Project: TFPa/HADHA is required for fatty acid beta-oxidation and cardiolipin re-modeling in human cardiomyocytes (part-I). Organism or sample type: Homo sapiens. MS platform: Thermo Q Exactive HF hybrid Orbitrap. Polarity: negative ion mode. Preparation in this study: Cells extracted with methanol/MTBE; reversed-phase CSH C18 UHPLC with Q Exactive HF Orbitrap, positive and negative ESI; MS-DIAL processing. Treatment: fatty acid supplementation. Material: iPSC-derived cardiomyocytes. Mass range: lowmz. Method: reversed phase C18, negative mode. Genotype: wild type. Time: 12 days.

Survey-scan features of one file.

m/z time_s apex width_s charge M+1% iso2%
212.100 103 1.1e5 6 - - -
462.300 103 3.1e5 5 1 24 -
385.236 103 1.9e5 3 1 17 -
127.000 104 7.1e5 6 - - -
371.220 104 1.0e5 2 - - -
212.016 105 6.9e5 6 - - -
261.134 105 2.5e5 4 - - -
142.019 105 1.9e5 16 - - -
211.227 105 1.3e5 5 - - -
429.334 105 1.1e5 3 - - -
160.841 105 1.1e5 6 - - -
132.019 106 4.8e5 7 1 11 -
143.990 108 2.2e5 25 - - -
241.217 108 9.8e5 4 1 17 -
127.000 108 6.8e5 3 1 3 -
212.059 108 3.2e5 46 - - -
118.968 108 1.2e5 14 - - -
212.100 109 1.4e5 8 - - -
204.970 109 1.0e5 6 - - -
212.128 110 6.3e5 10 - - -
208.366 110 1.3e5 2 - - -
215.883 110 1.2e5 2 - - -
245.191 110 1.2e5 4 - - -
119.946 112 5.2e5 13 - - -
127.000 113 7.3e5 5 - - -
212.134 113 4.4e5 5 1 17 -
212.093 113 2.7e5 10 - - -
212.927 113 1.4e5 14 - - -
211.227 113 1.3e5 8 - - -
437.291 114 9.8e5 3 1 29 -
132.019 114 5.1e5 13 - - -
423.276 114 4.4e5 3 1 27 -
329.249 115 6.9e5 4 1 19 -
120.056 115 4.4e5 6 - - -
105.045 115 1.4e5 42 - - -
413.247 115 1.4e5 3 - - -
127.000 115 7.1e5 4 - - -
239.059 115 2.0e5 4 - - -
118.040 117 4.8e5 15 - - -
212.056 117 1.9e5 9 - - -
